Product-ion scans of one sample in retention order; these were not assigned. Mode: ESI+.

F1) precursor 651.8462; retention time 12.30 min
226.954 (999), 158.966 (653), 242.930 (373), 243.946 (330), 396.889 (250), 562.314 (228), 265.962 (214), 294.937 (214), 311.911 (204), 310.917 (181)

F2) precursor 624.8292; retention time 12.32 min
226.954 (999), 216.926 (561), 158.965 (396), 135.005 (259), 129.999 (248), 208.947 (237), 218.922 (234), 200.955 (226), 448.867 (204), 284.916 (198)

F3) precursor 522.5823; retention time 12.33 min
158.960 (999), 200.958 (882), 320.866 (701), 123.045 (669), 298.914 (627), 281.136 (606), 281.166 (574), 327.174 (563), 506.306 (553), 351.211 (521)

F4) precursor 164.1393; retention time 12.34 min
135.105 (999), 134.098 (875), 136.109 (270), 120.082 (231), 149.121 (230), 148.114 (110), 94.079 (71), 118.065 (71), 106.069 (64), 150.124 (64)

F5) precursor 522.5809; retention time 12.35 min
193.098 (999), 158.967 (918), 291.158 (871), 353.203 (721), 311.240 (697), 519.363 (674), 200.958 (627), 237.976 (604), 391.228 (604), 90.978 (581)

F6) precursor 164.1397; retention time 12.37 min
135.105 (999), 134.097 (850), 149.120 (356), 148.115 (300), 120.081 (278), 150.124 (180), 121.089 (164), 135.127 (147), 136.111 (136), 146.096 (114)

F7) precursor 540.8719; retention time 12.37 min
200.952 (999), 226.952 (409), 265.957 (345), 129.985 (318), 158.969 (260), 336.925 (179), 134.017 (176), 375.941 (170), 451.235 (164), 268.965 (157)

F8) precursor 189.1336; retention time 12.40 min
149.119 (999), 134.096 (777), 119.074 (182), 175.123 (156), 135.091 (153), 173.112 (150), 187.123 (144), 131.074 (141), 148.120 (136), 109.073 (133)

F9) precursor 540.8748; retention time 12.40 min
200.952 (999), 226.951 (232), 321.234 (169), 298.922 (157), 158.965 (150), 403.314 (143), 135.006 (131), 197.975 (131), 267.092 (131), 270.976 (126)

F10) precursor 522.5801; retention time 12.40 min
226.944 (999), 158.964 (320), 250.082 (311), 278.179 (297), 134.999 (283), 230.931 (264), 289.914 (264), 343.147 (250), 349.268 (240), 386.182 (236)

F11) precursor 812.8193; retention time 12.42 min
226.950 (999), 401.939 (382), 469.931 (245), 150.130 (242), 270.982 (242), 362.919 (239), 430.907 (215), 381.295 (206), 336.928 (203), 197.969 (197)

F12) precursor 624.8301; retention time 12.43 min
226.953 (999), 352.899 (305), 420.891 (295), 469.922 (169), 430.900 (164), 158.972 (156), 362.931 (154), 243.939 (151), 404.919 (149), 622.529 (143)

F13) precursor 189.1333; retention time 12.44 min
149.121 (999), 134.097 (761), 150.128 (159), 174.121 (151), 121.092 (138), 157.084 (138), 148.109 (136), 158.103 (136), 173.104 (136), 149.082 (133)

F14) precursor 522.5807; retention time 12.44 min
298.910 (999), 158.956 (926), 200.960 (837), 184.893 (808), 385.188 (720), 385.133 (705), 249.150 (690), 261.175 (690), 226.953 (676), 451.310 (676)

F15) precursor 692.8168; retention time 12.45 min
226.951 (999), 352.903 (399), 216.924 (364), 200.957 (299), 227.955 (255), 430.909 (230), 404.920 (141), 268.939 (134), 336.924 (130), 500.358 (130)

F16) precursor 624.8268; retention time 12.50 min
226.953 (999), 200.960 (424), 362.928 (340), 216.923 (322), 352.899 (292), 158.963 (262), 498.898 (202), 499.352 (199), 560.458 (190), 421.878 (180)

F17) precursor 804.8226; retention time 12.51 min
226.953 (999), 158.962 (275), 430.909 (261), 257.981 (198), 227.021 (173), 566.963 (173), 718.760 (171), 770.857 (171), 566.875 (162), 787.838 (162)

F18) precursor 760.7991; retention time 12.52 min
226.952 (999), 362.924 (314), 420.886 (220), 216.923 (204), 158.968 (201), 352.899 (189), 294.958 (166), 430.908 (164), 404.909 (152), 422.879 (138)

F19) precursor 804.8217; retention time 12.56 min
226.953 (999), 430.920 (671), 362.929 (411), 634.870 (315), 566.895 (249), 703.864 (232), 159.969 (221), 294.938 (218), 589.495 (187), 268.946 (180)

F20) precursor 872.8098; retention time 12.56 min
226.952 (999), 430.906 (410), 294.937 (360), 498.906 (330), 598.863 (276), 362.924 (272), 634.869 (272), 566.878 (262), 668.903 (242), 583.904 (195)

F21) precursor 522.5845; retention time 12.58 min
263.129 (999), 246.089 (917), 385.172 (901), 298.915 (852), 479.826 (819), 135.003 (803), 200.951 (786), 230.926 (737), 406.919 (737), 252.869 (688)

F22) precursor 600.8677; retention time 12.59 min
226.950 (999), 362.928 (203), 498.904 (180), 430.911 (168), 158.961 (145), 143.068 (125), 200.953 (97), 266.969 (95), 393.909 (92), 242.930 (87)

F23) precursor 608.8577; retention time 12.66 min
336.932 (999), 404.916 (742), 226.953 (639), 200.957 (629), 270.978 (553), 228.958 (202), 407.091 (195), 606.521 (192), 203.071 (177), 251.159 (177)

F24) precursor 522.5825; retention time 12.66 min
158.964 (999), 230.931 (886), 374.962 (693), 386.174 (647), 519.839 (647), 130.970 (636), 226.956 (613), 328.115 (602), 252.884 (568), 318.905 (545)

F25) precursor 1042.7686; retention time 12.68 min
634.870 (999), 226.951 (707), 430.917 (594), 498.901 (538), 702.859 (515), 566.884 (416), 770.832 (368), 635.880 (272), 362.926 (209), 568.881 (198)

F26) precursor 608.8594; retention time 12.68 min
200.951 (999), 226.950 (643), 158.965 (364), 135.000 (266), 270.975 (189), 336.924 (160), 352.906 (158), 237.112 (130), 265.962 (130), 271.074 (130)

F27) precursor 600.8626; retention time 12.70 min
226.952 (999), 430.916 (398), 362.931 (272), 294.950 (184), 209.087 (162), 242.940 (145), 502.866 (141), 599.350 (138), 158.963 (136), 135.002 (129)

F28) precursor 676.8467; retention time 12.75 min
336.932 (999), 404.915 (890), 226.954 (681), 472.903 (417), 265.966 (408), 430.918 (408), 200.952 (349), 270.973 (296), 158.967 (265), 401.931 (265)

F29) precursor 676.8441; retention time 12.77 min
404.918 (999), 226.955 (704), 270.982 (698), 336.930 (698), 472.916 (547), 200.957 (301), 406.932 (256), 272.988 (230), 511.911 (227), 632.869 (221)

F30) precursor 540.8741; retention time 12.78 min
200.955 (999), 129.990 (335), 158.967 (235), 135.004 (219), 226.955 (216), 336.923 (180), 241.004 (177), 282.286 (163), 216.936 (149), 133.026 (144)

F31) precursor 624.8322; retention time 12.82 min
226.952 (999), 216.922 (391), 200.956 (319), 158.967 (178), 285.941 (148), 276.937 (146), 331.185 (141), 622.356 (135), 420.913 (133), 425.178 (130)

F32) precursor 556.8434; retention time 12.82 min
226.952 (999), 216.925 (307), 158.965 (225), 218.921 (212), 200.960 (141), 197.978 (129), 129.990 (109), 554.359 (109), 230.930 (107), 486.332 (107)

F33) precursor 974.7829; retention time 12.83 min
430.916 (999), 226.953 (828), 566.890 (799), 498.902 (517), 634.879 (386), 362.934 (294), 158.964 (270), 770.849 (218), 336.933 (210), 242.933 (185)

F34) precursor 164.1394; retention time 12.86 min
135.105 (999), 134.096 (839), 149.122 (350), 148.114 (290), 120.080 (202), 107.072 (107), 146.092 (76), 121.087 (65), 83.867 (63), 133.089 (62)

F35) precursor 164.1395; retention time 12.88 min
135.105 (999), 134.096 (429), 120.081 (386), 149.121 (234), 148.114 (205), 107.073 (146), 136.109 (116), 147.086 (57), 115.058 (55), 148.063 (54)

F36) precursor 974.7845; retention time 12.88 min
430.914 (999), 226.952 (734), 566.889 (474), 498.907 (468), 362.925 (234), 702.862 (209), 158.965 (196), 770.861 (166), 294.938 (160), 499.903 (148)

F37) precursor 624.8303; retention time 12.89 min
226.950 (999), 158.966 (531), 216.923 (460), 200.957 (397), 434.891 (236), 354.887 (207), 335.289 (196), 430.918 (182), 554.405 (182), 162.936 (167)

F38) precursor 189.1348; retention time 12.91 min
134.098 (999), 149.123 (730), 148.114 (246), 135.101 (207), 173.102 (157), 174.118 (155), 150.129 (136), 175.138 (131), 145.086 (124), 117.058 (122)

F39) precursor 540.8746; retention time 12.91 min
200.955 (999), 135.001 (363), 226.953 (342), 158.963 (288), 129.987 (265), 301.214 (195), 198.980 (184), 286.956 (153), 336.948 (138), 175.958 (130)

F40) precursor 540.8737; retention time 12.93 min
200.953 (999), 226.952 (302), 265.966 (216), 158.962 (197), 283.282 (181), 135.004 (178), 201.956 (178), 228.960 (173), 538.368 (167), 242.939 (135)

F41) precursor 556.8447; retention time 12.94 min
226.954 (999), 216.926 (397), 200.956 (275), 554.379 (264), 160.961 (204), 158.964 (199), 90.982 (190), 362.929 (162), 555.293 (162), 218.930 (156)

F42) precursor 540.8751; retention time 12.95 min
200.954 (999), 226.952 (153), 135.009 (145), 158.962 (142), 434.201 (142), 202.991 (132), 174.934 (127), 179.104 (121), 362.317 (121), 398.876 (119)

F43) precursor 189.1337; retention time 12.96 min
134.097 (999), 149.121 (389), 175.137 (177), 150.122 (158), 144.087 (150), 148.114 (150), 149.176 (136), 119.070 (133), 122.093 (133), 135.097 (131)

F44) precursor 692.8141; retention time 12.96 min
226.952 (999), 158.964 (543), 216.923 (423), 200.949 (405), 336.933 (296), 352.903 (255), 218.927 (247), 191.147 (178), 284.910 (166), 422.896 (163)

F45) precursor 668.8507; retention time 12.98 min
226.953 (999), 430.911 (563), 158.967 (368), 566.894 (348), 362.930 (341), 294.952 (240), 200.957 (210), 634.877 (203), 498.903 (189), 624.840 (167)

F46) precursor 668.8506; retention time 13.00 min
226.952 (999), 430.918 (518), 362.928 (492), 294.946 (326), 158.963 (256), 498.893 (231), 566.893 (214), 394.892 (211), 312.268 (209), 363.929 (198)

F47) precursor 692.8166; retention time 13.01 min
226.952 (999), 158.962 (340), 336.936 (251), 354.905 (220), 216.923 (216), 352.900 (182), 632.496 (158), 434.899 (155), 690.515 (153), 689.492 (147)

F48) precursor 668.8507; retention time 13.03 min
226.951 (999), 362.929 (406), 430.916 (400), 566.889 (391), 158.966 (356), 200.953 (347), 634.878 (329), 498.900 (234), 294.938 (205), 363.931 (199)

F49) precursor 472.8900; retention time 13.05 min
200.953 (999), 226.956 (722), 129.988 (405), 362.981 (398), 471.331 (398), 350.945 (378), 139.013 (358), 305.177 (358), 443.142 (358), 218.039 (344)

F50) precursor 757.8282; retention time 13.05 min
226.953 (999), 420.892 (885), 158.959 (507), 488.865 (441), 744.866 (248), 676.873 (239), 624.838 (233), 352.893 (205), 200.941 (194), 472.896 (194)

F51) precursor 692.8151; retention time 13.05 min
226.953 (999), 216.923 (419), 336.932 (323), 158.968 (321), 362.926 (320), 200.953 (264), 218.925 (162), 420.891 (159), 284.908 (152), 294.936 (148)

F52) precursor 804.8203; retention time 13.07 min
226.952 (999), 430.919 (286), 362.932 (268), 566.892 (241), 158.965 (163), 498.896 (148), 294.942 (129), 634.875 (93), 702.871 (80), 531.877 (79)

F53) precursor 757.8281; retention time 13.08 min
226.952 (999), 362.925 (597), 158.964 (475), 430.914 (420), 420.885 (315), 608.874 (307), 488.890 (280), 472.908 (265), 566.891 (250), 634.881 (240)

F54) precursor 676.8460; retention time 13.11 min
336.927 (999), 404.915 (612), 226.952 (559), 472.904 (410), 200.953 (366), 405.925 (199), 540.890 (191), 270.984 (136), 158.962 (135), 430.917 (127)

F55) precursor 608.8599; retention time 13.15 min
200.954 (999), 226.954 (217), 336.928 (188), 158.966 (121), 268.943 (94), 404.923 (72), 242.928 (47), 135.003 (45), 227.960 (44), 362.930 (44)

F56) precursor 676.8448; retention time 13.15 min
336.928 (999), 404.916 (792), 200.954 (500), 226.955 (475), 472.904 (409), 430.916 (284), 362.928 (252), 540.892 (220), 158.964 (177), 405.925 (140)

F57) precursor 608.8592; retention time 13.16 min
200.953 (999), 226.953 (272), 336.928 (154), 378.913 (114), 158.966 (104), 268.940 (93), 362.933 (91), 201.954 (85), 242.925 (79), 310.929 (66)

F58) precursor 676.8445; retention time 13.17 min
200.954 (999), 336.929 (801), 226.953 (536), 404.916 (180), 362.933 (134), 268.942 (100), 158.966 (90), 430.915 (86), 582.876 (86), 472.890 (80)

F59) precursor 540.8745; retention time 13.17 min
200.954 (999), 226.953 (234), 158.967 (220), 201.954 (103), 331.917 (64), 476.886 (63), 539.242 (61), 174.959 (56), 362.950 (56), 281.142 (54)

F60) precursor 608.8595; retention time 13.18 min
200.954 (999), 226.950 (261), 336.928 (224), 310.929 (52), 158.964 (48), 404.921 (46), 362.922 (44), 137.107 (42), 174.942 (41), 270.973 (38)

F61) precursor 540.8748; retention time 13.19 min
200.952 (999), 226.955 (280), 158.964 (201), 242.938 (126), 198.928 (94), 200.982 (90), 463.936 (80), 201.955 (76), 378.934 (76), 178.133 (75)

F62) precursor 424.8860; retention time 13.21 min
220.936 (999), 90.976 (203), 214.910 (200), 198.895 (197), 208.001 (190), 308.887 (190), 132.991 (171), 251.091 (171), 238.946 (168), 293.140 (168)

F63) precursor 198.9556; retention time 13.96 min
156.962 (999), 176.980 (740), 158.970 (700), 138.955 (551), 122.950 (511), 140.961 (312), 174.977 (312), 120.953 (259), 195.082 (219), 166.972 (216)

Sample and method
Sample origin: Acropora yongei
Acquired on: maXis
Preparation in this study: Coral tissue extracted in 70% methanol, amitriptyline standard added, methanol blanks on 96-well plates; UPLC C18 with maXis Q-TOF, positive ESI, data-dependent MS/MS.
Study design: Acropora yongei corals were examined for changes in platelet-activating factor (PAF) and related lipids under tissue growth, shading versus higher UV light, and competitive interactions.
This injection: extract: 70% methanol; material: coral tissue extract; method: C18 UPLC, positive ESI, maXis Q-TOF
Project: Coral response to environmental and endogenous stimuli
